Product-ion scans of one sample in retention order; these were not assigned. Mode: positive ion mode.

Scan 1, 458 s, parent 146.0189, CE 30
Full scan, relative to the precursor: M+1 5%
1. 51.0284 (36)
2. 75.9419 (34)
3. 87.0445 (100)
4. 95.0640 (36)
5. 99.0922 (43)
6. 110.9785 (36)

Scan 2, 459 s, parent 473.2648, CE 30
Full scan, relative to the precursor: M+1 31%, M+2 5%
1. 59.0612 (100)

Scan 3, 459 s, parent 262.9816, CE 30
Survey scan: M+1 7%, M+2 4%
1. 104.9928 (100)

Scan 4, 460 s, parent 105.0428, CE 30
1. 53.2600 (55)
2. 60.7650 (57)
3. 61.0848 (100)
4. 69.3356 (65)
5. 73.2128 (64)
6. 77.5139 (63)
7. 95.5455 (57)
8. 95.7707 (66)
9. 103.4337 (59)
10. 103.4824 (57)

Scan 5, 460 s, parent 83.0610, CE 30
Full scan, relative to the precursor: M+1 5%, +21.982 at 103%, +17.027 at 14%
1. 56.0502 (4)
2. 56.9093 (1)
3. 68.8995 (1)
4. 83.0610 (100)

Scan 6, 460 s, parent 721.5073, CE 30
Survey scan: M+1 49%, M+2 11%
1. 59.0612 (100)

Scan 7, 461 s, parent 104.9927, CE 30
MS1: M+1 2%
1. 53.0166 (81)
2. 61.0848 (100)
3. 80.0498 (74)

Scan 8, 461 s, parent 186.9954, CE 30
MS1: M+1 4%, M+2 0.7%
1. 104.9928 (100)

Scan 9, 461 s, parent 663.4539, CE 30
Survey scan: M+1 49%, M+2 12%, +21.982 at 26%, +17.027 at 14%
1. 383.1407 (10)
2. 439.2034 (45)
3. 495.2661 (100)
4. 551.3287 (12)

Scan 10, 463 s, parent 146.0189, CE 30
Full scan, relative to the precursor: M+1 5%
1. 73.0774 (39)
2. 87.0446 (100)
3. 129.9888 (51)
4. 137.1034 (47)

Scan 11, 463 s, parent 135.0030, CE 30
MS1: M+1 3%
1. 62.9825 (13)
2. 86.0972 (22)
3. 87.1004 (66)
4. 105.8509 (10)
5. 118.8499 (11)
6. 135.0031 (100)

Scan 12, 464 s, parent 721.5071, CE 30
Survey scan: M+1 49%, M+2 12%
1. 59.0612 (100)

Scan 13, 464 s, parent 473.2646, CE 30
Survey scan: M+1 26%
1. 59.0612 (100)

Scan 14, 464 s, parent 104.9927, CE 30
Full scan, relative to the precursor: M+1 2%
1. 50.6763 (47)
2. 54.2918 (44)
3. 57.6286 (43)
4. 58.1362 (45)
5. 61.0849 (100)
6. 69.8368 (51)
7. 69.8809 (51)
8. 80.4424 (46)
9. 85.1750 (53)
10. 91.2573 (53)

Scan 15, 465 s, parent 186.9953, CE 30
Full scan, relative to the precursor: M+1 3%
1. 104.9928 (100)

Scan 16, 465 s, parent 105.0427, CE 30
1. 60.0815 (46)
2. 61.0848 (100)
3. 91.1275 (31)
4. 95.9048 (34)

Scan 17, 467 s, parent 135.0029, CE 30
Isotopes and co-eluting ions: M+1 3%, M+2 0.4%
1. 50.9398 (8)
2. 85.8913 (13)
3. 87.1005 (17)
4. 135.0031 (100)

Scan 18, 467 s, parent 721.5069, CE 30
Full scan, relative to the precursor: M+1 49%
1. 59.0612 (100)

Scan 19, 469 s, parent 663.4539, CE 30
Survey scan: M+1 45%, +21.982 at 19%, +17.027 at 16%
1. 57.0707 (3)
2. 383.1408 (10)
3. 439.2036 (48)
4. 495.2664 (100)
5. 551.3289 (13)

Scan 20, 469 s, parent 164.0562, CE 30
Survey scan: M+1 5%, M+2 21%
1. 58.0658 (1)
2. 98.0970 (1)
3. 104.0533 (3)
4. 140.9909 (1)
5. 164.0564 (100)

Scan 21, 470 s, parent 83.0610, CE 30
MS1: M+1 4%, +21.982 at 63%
1. 55.0550 (1)
2. 56.0502 (4)
3. 83.0610 (100)

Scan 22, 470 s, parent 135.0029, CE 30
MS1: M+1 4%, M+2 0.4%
1. 82.9591 (15)
2. 87.1001 (17)
3. 115.0335 (18)
4. 115.0381 (14)
5. 119.9389 (14)
6. 135.0029 (100)

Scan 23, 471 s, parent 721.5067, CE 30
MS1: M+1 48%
1. 59.0612 (100)

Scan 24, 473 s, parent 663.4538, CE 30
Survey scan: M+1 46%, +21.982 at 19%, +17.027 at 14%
1. 383.1406 (10)
2. 439.2034 (45)
3. 495.2660 (100)
4. 551.3286 (13)

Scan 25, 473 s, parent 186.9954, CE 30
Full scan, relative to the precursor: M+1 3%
1. 104.9928 (100)

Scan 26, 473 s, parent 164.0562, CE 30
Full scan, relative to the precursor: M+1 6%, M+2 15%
1. 58.0658 (1)
2. 72.0814 (1)
3. 98.0969 (1)
4. 104.0533 (3)
5. 164.0564 (100)

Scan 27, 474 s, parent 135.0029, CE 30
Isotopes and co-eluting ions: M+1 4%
1. 52.0545 (20)
2. 70.0102 (21)
3. 83.0593 (25)
4. 87.1003 (57)
5. 121.1210 (29)
6. 135.0027 (100)

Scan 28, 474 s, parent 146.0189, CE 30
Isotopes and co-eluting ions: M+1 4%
1. 58.0659 (100)
2. 104.0709 (39)
3. 122.0437 (31)
4. 122.0695 (36)
5. 129.0202 (31)

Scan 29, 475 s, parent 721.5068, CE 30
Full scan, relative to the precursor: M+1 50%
1. 59.0612 (100)

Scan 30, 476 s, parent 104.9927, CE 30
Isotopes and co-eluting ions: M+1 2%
1. 55.8203 (62)
2. 57.3655 (72)
3. 60.0815 (95)
4. 61.0849 (100)
5. 75.4340 (63)
6. 87.7265 (67)
7. 94.7573 (72)

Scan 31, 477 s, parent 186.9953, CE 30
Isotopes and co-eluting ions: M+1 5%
1. 104.9928 (100)

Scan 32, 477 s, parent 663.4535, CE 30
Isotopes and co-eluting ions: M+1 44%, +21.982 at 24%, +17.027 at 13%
1. 383.1406 (10)
2. 439.2033 (46)
3. 495.2660 (100)
4. 551.3284 (12)

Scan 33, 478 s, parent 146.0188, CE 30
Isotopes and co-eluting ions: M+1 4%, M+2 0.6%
1. 94.0375 (100)
2. 96.5740 (88)
3. 99.6872 (92)

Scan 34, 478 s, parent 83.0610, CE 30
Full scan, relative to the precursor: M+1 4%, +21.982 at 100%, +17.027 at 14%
1. 56.0502 (4)
2. 83.0610 (100)

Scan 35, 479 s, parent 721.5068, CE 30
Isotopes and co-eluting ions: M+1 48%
1. 59.0612 (100)

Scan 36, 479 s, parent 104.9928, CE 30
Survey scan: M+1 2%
1. 52.9624 (98)
2. 61.0847 (93)
3. 77.9587 (100)

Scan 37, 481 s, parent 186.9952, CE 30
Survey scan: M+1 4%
1. 104.9928 (100)

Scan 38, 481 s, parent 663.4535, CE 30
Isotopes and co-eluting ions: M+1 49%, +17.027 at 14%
1. 383.1407 (10)
2. 439.2035 (47)
3. 495.2661 (100)
4. 551.3287 (13)

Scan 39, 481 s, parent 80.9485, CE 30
1. 54.0346 (18)
2. 58.9821 (2)
3. 67.0964 (2)
4. 79.0548 (5)
5. 80.9485 (100)

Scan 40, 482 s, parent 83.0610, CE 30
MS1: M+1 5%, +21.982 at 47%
1. 56.0502 (4)
2. 83.0610 (100)

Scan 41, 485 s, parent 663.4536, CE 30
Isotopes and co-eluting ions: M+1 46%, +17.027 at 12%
1. 383.1407 (10)
2. 439.2034 (47)
3. 495.2661 (100)
4. 551.3286 (12)

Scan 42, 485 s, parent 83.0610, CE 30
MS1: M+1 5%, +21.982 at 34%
1. 56.0502 (4)
2. 83.0610 (100)

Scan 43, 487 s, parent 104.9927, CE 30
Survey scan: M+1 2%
1. 60.0814 (85)
2. 61.0848 (100)

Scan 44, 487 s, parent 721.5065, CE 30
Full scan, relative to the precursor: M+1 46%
1. 59.0612 (100)

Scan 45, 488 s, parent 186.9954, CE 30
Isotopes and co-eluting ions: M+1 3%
1. 104.9928 (100)

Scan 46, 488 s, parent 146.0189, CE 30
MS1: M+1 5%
1. 59.9762 (43)
2. 80.8749 (38)
3. 83.1061 (37)
4. 100.1125 (100)
5. 136.8188 (41)

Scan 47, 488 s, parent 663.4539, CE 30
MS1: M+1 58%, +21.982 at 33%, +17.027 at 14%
1. 383.1408 (10)
2. 439.2035 (46)
3. 495.2663 (100)
4. 551.3288 (13)

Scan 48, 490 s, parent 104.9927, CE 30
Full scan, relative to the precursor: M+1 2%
1. 60.0815 (72)
2. 61.0849 (100)
3. 67.9998 (42)

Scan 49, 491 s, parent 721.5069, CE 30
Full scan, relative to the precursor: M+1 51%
1. 59.0612 (100)

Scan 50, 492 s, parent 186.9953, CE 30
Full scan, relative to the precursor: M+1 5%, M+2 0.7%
1. 104.9928 (100)

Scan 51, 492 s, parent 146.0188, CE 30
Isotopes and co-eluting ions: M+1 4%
1. 62.6345 (58)
2. 63.7789 (59)
3. 63.8613 (51)
4. 67.8321 (78)
5. 86.2138 (58)
6. 95.6993 (54)
7. 100.1126 (100)
8. 125.8184 (53)
9. 127.3899 (52)
10. 137.4349 (63)

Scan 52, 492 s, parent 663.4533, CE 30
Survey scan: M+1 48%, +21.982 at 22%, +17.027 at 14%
1. 57.0706 (4)
2. 383.1407 (11)
3. 439.2034 (49)
4. 495.2661 (100)
5. 551.3287 (13)

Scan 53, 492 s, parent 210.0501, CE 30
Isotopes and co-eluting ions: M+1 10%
1. 151.1233 (1)
2. 168.0768 (1)
3. 193.1336 (1)
4. 210.0503 (100)

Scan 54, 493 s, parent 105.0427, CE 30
1. 51.9193 (26)
2. 60.0815 (45)
3. 61.0848 (100)

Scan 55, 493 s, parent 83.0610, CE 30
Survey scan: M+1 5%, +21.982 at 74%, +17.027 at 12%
1. 55.0550 (1)
2. 56.0502 (5)
3. 71.9199 (1)
4. 83.0610 (100)

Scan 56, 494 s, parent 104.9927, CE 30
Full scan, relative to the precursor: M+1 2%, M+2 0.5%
1. 60.0816 (69)
2. 61.0848 (100)
3. 62.9133 (57)
4. 85.8914 (87)

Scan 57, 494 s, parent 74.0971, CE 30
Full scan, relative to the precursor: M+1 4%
1. 56.0502 (3)
2. 57.0342 (1)
3. 57.0454 (1)
4. 58.0658 (1)
5. 59.0737 (1)
6. 74.0971 (100)

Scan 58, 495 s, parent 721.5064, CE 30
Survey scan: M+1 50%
1. 59.0612 (100)

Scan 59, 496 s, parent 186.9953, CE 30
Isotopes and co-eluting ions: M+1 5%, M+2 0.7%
1. 104.9928 (100)

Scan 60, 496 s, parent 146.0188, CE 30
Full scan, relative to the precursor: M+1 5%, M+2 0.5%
1. 59.0513 (37)
2. 84.0814 (100)
3. 128.1068 (42)
4. 143.9831 (35)

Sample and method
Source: Mus musculus
Mass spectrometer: Thermo Q Exactive HF-X Orbitrap
Treatment: fed (control)
Genotype: wild type
Method: HILIC positive mode
Material: Liver
Extract: acetonitrile/methanol/water 4/4/2
Project: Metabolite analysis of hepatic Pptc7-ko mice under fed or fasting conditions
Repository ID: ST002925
